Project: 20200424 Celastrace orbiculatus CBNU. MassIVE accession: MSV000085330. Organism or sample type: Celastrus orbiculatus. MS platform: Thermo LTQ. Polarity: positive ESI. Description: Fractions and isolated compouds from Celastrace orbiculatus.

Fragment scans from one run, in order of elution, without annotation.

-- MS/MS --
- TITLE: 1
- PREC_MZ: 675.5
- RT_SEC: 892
Ion m/z | Height
657.5 | 100
639.5 | 33
621.6 | 13
449.3 | 9
461.4 | 8
515.5 | 5
405.3 | 5
265.3 | 3
603.5 | 3
497.3 | 3
349.3 | 2
513.4 | 2
487.5 | 2
531.3 | 2
331.3 | 2
431.5 | 2
387.2 | 2
447.3 | 1
407.4 | 1
413.4 | 1

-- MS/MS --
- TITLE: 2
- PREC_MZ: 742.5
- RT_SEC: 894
Ion m/z | Height
675.6 | 100
657.5 | 69
449.3 | 14
639.5 | 11
461.4 | 5
689.6 | 3
407.3 | 2
707.5 | 2
621.6 | 2
531.3 | 2
693.6 | 1
349.3 | 1
447.3 | 1
671.5 | 1

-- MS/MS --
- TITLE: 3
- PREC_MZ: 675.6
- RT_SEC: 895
Ion m/z | Height
657.5 | 100
639.6 | 29
449.4 | 11
621.6 | 11
461.4 | 10
515.4 | 6
405.4 | 5
603.6 | 3
265.2 | 3
349.3 | 2
331.3 | 2
513.6 | 2
387.4 | 2
497.4 | 2
447.3 | 2
479.5 | 1
247.2 | 1
431.5 | 1
321.3 | 1
443.4 | 1
403.4 | 1
487.5 | 1

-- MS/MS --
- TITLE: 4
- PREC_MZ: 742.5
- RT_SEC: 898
Ion m/z | Height
675.5 | 100
657.6 | 74
449.3 | 15
639.5 | 12
461.4 | 6
689.4 | 4
707.5 | 3
407.3 | 2
621.4 | 2
349.3 | 2
671.6 | 1
447.3 | 1
531.4 | 1
487.4 | 1

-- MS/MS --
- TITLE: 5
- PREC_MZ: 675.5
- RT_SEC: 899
Ion m/z | Height
657.5 | 100
639.5 | 32
621.6 | 11
449.4 | 10
461.4 | 9
515.5 | 8
603.5 | 5
405.3 | 5
265.2 | 5
497.5 | 3
431.5 | 2
447.5 | 2
513.4 | 2
443.4 | 2
531.5 | 1
321.1 | 1
407.3 | 1
487.5 | 1
331.3 | 1
389.3 | 1
451.5 | 1
585.6 | 1
479.6 | 1

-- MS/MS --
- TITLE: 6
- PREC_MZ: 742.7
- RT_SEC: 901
Ion m/z | Height
675.5 | 100
657.6 | 71
449.3 | 15
639.5 | 10
461.4 | 5
707.4 | 3
689.6 | 2
621.5 | 2
407.4 | 2
349.3 | 2
693.5 | 1
689.0 | 1
481.3 | 1
531.4 | 1
447.5 | 1

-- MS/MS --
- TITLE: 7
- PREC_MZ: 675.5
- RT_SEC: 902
Ion m/z | Height
657.5 | 100
639.5 | 27
621.6 | 11
449.4 | 10
461.5 | 8
515.5 | 6
265.3 | 5
603.5 | 5
405.3 | 4
497.5 | 2
513.5 | 2
431.3 | 2
531.4 | 2
447.4 | 2
407.3 | 2
349.3 | 2
487.4 | 2
387.3 | 2
331.3 | 2
403.2 | 2
321.2 | 1
319.3 | 1
575.5 | 1
495.5 | 1

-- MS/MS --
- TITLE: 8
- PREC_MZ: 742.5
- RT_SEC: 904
Ion m/z | Height
675.5 | 100
657.5 | 74
449.4 | 14
639.5 | 14
461.4 | 5
707.4 | 4
689.4 | 3
407.4 | 3
621.5 | 2
693.6 | 1
349.3 | 1
531.5 | 1
443.5 | 1

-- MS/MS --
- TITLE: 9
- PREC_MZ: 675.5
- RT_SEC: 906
Ion m/z | Height
657.6 | 100
639.6 | 35
449.4 | 12
621.6 | 10
515.5 | 8
461.5 | 7
405.4 | 6
265.2 | 4
497.4 | 3
349.2 | 3
331.4 | 3
431.3 | 3
603.5 | 2
513.4 | 2
387.2 | 2
531.4 | 1
487.4 | 1
447.4 | 1
313.3 | 1
407.4 | 1
469.5 | 1
321.2 | 1

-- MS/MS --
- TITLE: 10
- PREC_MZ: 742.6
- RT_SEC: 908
Ion m/z | Height
675.5 | 100
657.5 | 75
449.4 | 15
639.6 | 9
461.4 | 5
689.4 | 3
707.4 | 3
621.6 | 2
407.3 | 2
349.3 | 1
431.4 | 1

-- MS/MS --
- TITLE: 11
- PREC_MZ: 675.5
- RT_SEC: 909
Ion m/z | Height
657.5 | 100
639.5 | 31
621.6 | 12
449.3 | 10
515.5 | 8
461.5 | 7
405.3 | 5
265.2 | 4
387.5 | 4
497.5 | 3
603.6 | 3
513.3 | 2
407.3 | 2
431.5 | 2
389.6 | 2
349.3 | 2
487.5 | 2
613.3 | 2
413.2 | 1
447.6 | 1
479.3 | 1
585.9 | 1
529.6 | 1
429.4 | 1
313.4 | 1
531.2 | 1

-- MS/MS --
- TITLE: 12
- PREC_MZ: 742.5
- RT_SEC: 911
Ion m/z | Height
675.5 | 100
657.6 | 71
449.4 | 14
639.6 | 10
461.4 | 4
689.5 | 4
707.3 | 2
407.3 | 2
621.5 | 2
349.3 | 1
671.4 | 1
531.3 | 1

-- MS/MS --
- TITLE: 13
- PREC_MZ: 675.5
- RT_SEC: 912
Ion m/z | Height
657.5 | 100
639.6 | 27
621.6 | 12
449.3 | 9
515.4 | 8
461.5 | 5
405.3 | 4
265.2 | 4
387.3 | 3
603.6 | 2
431.4 | 2
349.2 | 2
429.5 | 1
479.5 | 1
473.5 | 1
321.3 | 1
487.6 | 1
513.4 | 1
407.4 | 1
247.2 | 1

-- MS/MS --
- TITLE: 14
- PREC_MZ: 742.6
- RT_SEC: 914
Ion m/z | Height
675.5 | 100
657.5 | 70
449.4 | 12
639.6 | 11
461.4 | 4
707.4 | 3
689.6 | 3
621.7 | 2
407.3 | 2
349.2 | 2
389.4 | 1

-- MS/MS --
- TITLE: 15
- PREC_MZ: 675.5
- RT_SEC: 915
Ion m/z | Height
657.6 | 100
639.6 | 29
449.4 | 11
461.3 | 11
621.6 | 10
515.5 | 7
265.2 | 5
405.4 | 4
603.6 | 3
331.3 | 3
497.6 | 3
349.3 | 2
387.3 | 2
513.4 | 2
253.3 | 2
479.5 | 2
531.4 | 1
447.2 | 1
429.4 | 1
487.4 | 1

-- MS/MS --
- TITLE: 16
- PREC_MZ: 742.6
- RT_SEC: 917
Ion m/z | Height
675.6 | 100
657.6 | 67
449.3 | 14
639.6 | 11
461.5 | 4
689.5 | 3
707.5 | 3
349.3 | 2
621.6 | 2
447.3 | 1
407.3 | 1
671.6 | 1
693.6 | 1

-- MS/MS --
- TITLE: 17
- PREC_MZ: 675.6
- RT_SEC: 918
Ion m/z | Height
657.6 | 100
639.5 | 33
449.3 | 10
621.7 | 10
461.4 | 8
515.4 | 6
265.2 | 5
405.4 | 4
431.4 | 2
603.4 | 2
497.6 | 2
349.4 | 2
513.6 | 2
447.3 | 2
487.3 | 2
469.4 | 1
479.3 | 1
495.5 | 1
313.2 | 1
435.3 | 1
321.2 | 1

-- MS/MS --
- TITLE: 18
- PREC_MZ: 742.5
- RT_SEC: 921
Ion m/z | Height
675.6 | 100
657.5 | 73
449.3 | 13
639.5 | 13
461.4 | 6
689.5 | 4
621.6 | 3
707.4 | 3
407.4 | 2
531.3 | 2
447.5 | 1
349.2 | 1
487.4 | 1
671.5 | 1

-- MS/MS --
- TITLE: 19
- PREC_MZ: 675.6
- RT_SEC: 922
Ion m/z | Height
657.5 | 100
639.6 | 31
449.4 | 13
461.5 | 13
621.5 | 11
515.5 | 8
405.4 | 6
265.2 | 4
497.5 | 4
603.5 | 3
331.4 | 2
487.3 | 2
387.4 | 2
495.3 | 2
431.4 | 2
349.3 | 1
531.4 | 1
585.5 | 1
435.4 | 1
413.5 | 1

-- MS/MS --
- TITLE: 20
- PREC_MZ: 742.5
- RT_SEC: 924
Ion m/z | Height
675.5 | 100
657.5 | 84
449.4 | 16
639.6 | 13
461.4 | 7
689.4 | 4
407.3 | 2
621.6 | 2
707.3 | 2
349.4 | 2
693.6 | 2
447.4 | 1
429.5 | 1
724.6 | 1
443.5 | 1

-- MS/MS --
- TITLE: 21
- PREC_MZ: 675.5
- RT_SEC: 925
Ion m/z | Height
657.5 | 100
639.5 | 36
621.5 | 14
449.4 | 12
461.5 | 11
515.5 | 9
265.3 | 7
405.3 | 6
603.6 | 3
321.2 | 3
331.3 | 2
431.4 | 2
497.5 | 2
487.3 | 2
349.4 | 2
495.3 | 2
531.5 | 2
387.3 | 2
469.5 | 2
513.6 | 2
429.3 | 1
479.4 | 1
413.4 | 1
293.2 | 1
447.4 | 1
389.3 | 1
365.4 | 1
247.2 | 1

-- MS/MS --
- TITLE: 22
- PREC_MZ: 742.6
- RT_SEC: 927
Ion m/z | Height
675.5 | 100
657.6 | 93
449.3 | 22
639.5 | 15
461.4 | 9
621.6 | 3
689.5 | 3
707.6 | 2
349.2 | 2
407.4 | 2
693.6 | 2
671.5 | 2
447.4 | 1
531.2 | 1
429.5 | 1
724.5 | 1

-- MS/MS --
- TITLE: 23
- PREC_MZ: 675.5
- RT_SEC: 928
Ion m/z | Height
657.5 | 100
639.5 | 28
461.5 | 12
449.4 | 11
621.6 | 10
515.5 | 7
265.3 | 4
603.5 | 3
447.4 | 2
349.4 | 2
405.2 | 2
331.3 | 2
497.4 | 2
513.4 | 1
247.3 | 1
658.1 | 1
487.4 | 1
403.4 | 1
293.2 | 1
479.4 | 1
531.3 | 1
469.6 | 1

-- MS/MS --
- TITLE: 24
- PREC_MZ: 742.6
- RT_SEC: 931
Ion m/z | Height
675.5 | 100
657.5 | 89
449.4 | 18
639.6 | 17
461.4 | 9
621.6 | 4
689.5 | 3
407.4 | 2
693.7 | 2
349.3 | 2
707.6 | 2
447.5 | 2
531.4 | 1
481.4 | 1
671.6 | 1
515.4 | 1

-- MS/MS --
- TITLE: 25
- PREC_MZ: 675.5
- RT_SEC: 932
Ion m/z | Height
657.5 | 100
639.6 | 27
621.6 | 13
461.5 | 11
449.3 | 9
515.5 | 7
405.3 | 5
265.2 | 5
497.3 | 3
387.3 | 2
425.5 | 2
513.5 | 2
487.3 | 2
331.3 | 2
603.5 | 2
447.5 | 1
407.3 | 1
469.3 | 1
349.4 | 1
479.4 | 1
555.5 | 1
531.3 | 1
247.0 | 1
585.7 | 1
495.5 | 1
567.7 | 1
431.4 | 1

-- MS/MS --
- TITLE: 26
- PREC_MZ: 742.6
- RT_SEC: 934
Ion m/z | Height
675.5 | 100
657.5 | 90
449.3 | 20
639.5 | 16
461.4 | 8
689.5 | 3
349.3 | 2
621.6 | 2
447.4 | 2
693.6 | 2
531.6 | 2
407.4 | 1
707.6 | 1
431.5 | 1
429.5 | 1

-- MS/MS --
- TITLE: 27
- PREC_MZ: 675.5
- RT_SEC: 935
Ion m/z | Height
657.5 | 100
639.5 | 31
449.3 | 11
461.3 | 11
621.7 | 10
515.5 | 6
265.2 | 5
603.5 | 4
405.3 | 4
497.3 | 3
447.5 | 2
331.4 | 2
613.8 | 2
349.3 | 2
513.4 | 1
365.4 | 1
545.4 | 1
431.3 | 1

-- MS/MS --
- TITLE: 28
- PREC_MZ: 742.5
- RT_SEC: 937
Ion m/z | Height
675.5 | 100
657.5 | 99
449.4 | 20
639.5 | 16
461.4 | 10
689.5 | 3
621.6 | 3
693.5 | 3
707.4 | 2
349.3 | 2
407.4 | 2
531.3 | 2
429.3 | 1
487.4 | 1
515.5 | 1
447.3 | 1

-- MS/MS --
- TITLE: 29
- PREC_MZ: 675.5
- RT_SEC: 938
Ion m/z | Height
657.5 | 100
639.5 | 29
461.5 | 14
621.6 | 13
449.4 | 12
515.4 | 7
265.2 | 4
405.3 | 4
603.5 | 3
497.4 | 3
431.5 | 2
319.4 | 2
447.5 | 2
495.4 | 2
387.3 | 2
349.1 | 1
331.3 | 1
620.9 | 1
473.5 | 1

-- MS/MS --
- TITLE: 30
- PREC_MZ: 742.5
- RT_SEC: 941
Ion m/z | Height
675.5 | 100
657.5 | 84
449.4 | 20
639.5 | 15
461.5 | 9
689.4 | 4
621.6 | 3
531.3 | 2
349.3 | 2
407.3 | 2
707.6 | 2
693.6 | 2
447.4 | 2
431.3 | 1
429.4 | 1
443.4 | 1
515.3 | 1
331.4 | 1

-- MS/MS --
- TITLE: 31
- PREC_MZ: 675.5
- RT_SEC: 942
Ion m/z | Height
657.6 | 100
639.6 | 29
461.3 | 12
449.4 | 11
621.6 | 9
515.5 | 6
265.2 | 4
405.3 | 4
603.6 | 3
497.4 | 2
387.4 | 2
431.5 | 2
407.5 | 2
447.5 | 2
513.5 | 1
349.3 | 1
293.3 | 1
479.5 | 1
487.4 | 1
469.5 | 1
443.4 | 1

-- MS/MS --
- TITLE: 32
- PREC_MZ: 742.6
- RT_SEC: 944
Ion m/z | Height
675.5 | 100
657.5 | 84
449.3 | 18
639.5 | 14
461.4 | 9
621.5 | 4
689.5 | 3
707.5 | 2
407.4 | 2
531.5 | 2
349.3 | 2
447.4 | 2
693.5 | 2
389.3 | 1
443.4 | 1
706.8 | 1

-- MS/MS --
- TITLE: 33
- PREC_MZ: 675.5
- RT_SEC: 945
Ion m/z | Height
657.6 | 100
639.5 | 25
621.5 | 11
461.4 | 10
449.4 | 8
515.5 | 5
405.3 | 5
265.2 | 4
603.6 | 4
513.5 | 3
331.4 | 2
497.4 | 2
479.4 | 2
431.5 | 2
451.4 | 2
387.2 | 2
531.5 | 2
447.4 | 1
321.4 | 1
313.2 | 1
253.2 | 1
247.2 | 1
395.3 | 1
595.5 | 1
435.5 | 1
349.3 | 1

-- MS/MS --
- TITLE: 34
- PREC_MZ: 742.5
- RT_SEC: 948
Ion m/z | Height
675.5 | 100
657.5 | 86
449.3 | 20
639.6 | 16
461.5 | 8
689.5 | 4
621.5 | 3
349.3 | 3
407.4 | 2
693.7 | 2
531.5 | 1
447.4 | 1
487.4 | 1
707.6 | 1
481.4 | 1
671.5 | 1

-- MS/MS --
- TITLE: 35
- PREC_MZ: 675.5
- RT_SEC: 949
Ion m/z | Height
657.5 | 100
639.6 | 22
461.5 | 11
449.4 | 11
621.6 | 9
515.4 | 6
405.3 | 4
265.2 | 4
497.4 | 3
487.4 | 2
349.3 | 2
603.5 | 2
331.3 | 2
447.4 | 2
387.3 | 2
531.2 | 2
495.6 | 1
443.4 | 1
613.5 | 1
403.4 | 1

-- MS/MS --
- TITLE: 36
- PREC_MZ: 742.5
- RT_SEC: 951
Ion m/z | Height
675.5 | 100
657.5 | 87
449.4 | 20
639.5 | 13
461.4 | 8
689.5 | 3
407.4 | 3
621.7 | 3
349.3 | 2
707.5 | 2
531.3 | 2
693.5 | 1
447.4 | 1
429.4 | 1
431.5 | 1
331.2 | 1
515.4 | 1
443.4 | 1

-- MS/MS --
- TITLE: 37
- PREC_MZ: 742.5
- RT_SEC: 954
Ion m/z | Height
675.5 | 100
657.5 | 82
449.3 | 15
639.6 | 13
461.5 | 8
621.6 | 3
689.4 | 3
349.3 | 2
407.3 | 2
707.4 | 2
693.7 | 2
531.3 | 1
429.5 | 1
513.3 | 1
389.3 | 1
533.4 | 1
447.3 | 1

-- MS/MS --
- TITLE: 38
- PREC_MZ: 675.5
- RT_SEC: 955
Ion m/z | Height
657.5 | 100
639.6 | 25
621.6 | 12
461.5 | 12
449.4 | 11
515.4 | 6
265.3 | 5
405.3 | 4
603.6 | 3
497.5 | 3
387.2 | 2
487.4 | 2
431.4 | 2
639.0 | 2
331.2 | 2
349.3 | 2
365.1 | 1
479.4 | 1
407.4 | 1
389.4 | 1
369.3 | 1

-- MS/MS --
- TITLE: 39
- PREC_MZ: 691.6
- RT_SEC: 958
Ion m/z | Height
277.3 | 100
647.5 | 63
321.2 | 52
579.5 | 51
603.4 | 39
233.3 | 20
279.3 | 19
397.3 | 18
275.2 | 17
299.1 | 17
221.0 | 16
235.2 | 15
309.2 | 15
303.3 | 15
353.2 | 14
343.3 | 14
491.4 | 13
359.3 | 12
559.4 | 10
387.3 | 10
265.2 | 10
441.3 | 10
471.4 | 9
255.1 | 9
297.2 | 8
427.4 | 8
409.2 | 7
515.4 | 7
673.5 | 6
323.2 | 6
261.4 | 6
403.3 | 6
259.3 | 6
311.4 | 6
315.3 | 5
585.3 | 5

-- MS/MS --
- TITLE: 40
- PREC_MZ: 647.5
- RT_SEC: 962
Ion m/z | Height
277.3 | 100
535.4 | 69
559.6 | 36
603.4 | 30
321.3 | 24
233.2 | 20
255.2 | 15
299.3 | 15
265.1 | 15
343.2 | 13
309.1 | 11
491.4 | 11
515.4 | 11
315.3 | 10
403.3 | 9
471.4 | 9
303.2 | 9
447.2 | 8
359.1 | 8
279.2 | 8
221.2 | 8
235.0 | 8
365.0 | 8
397.4 | 6
353.3 | 5
261.2 | 5
219.0 | 5
305.3 | 5
193.0 | 5
217.1 | 5
323.2 | 4
367.2 | 4
373.3 | 4
409.3 | 4
297.4 | 4
209.2 | 3
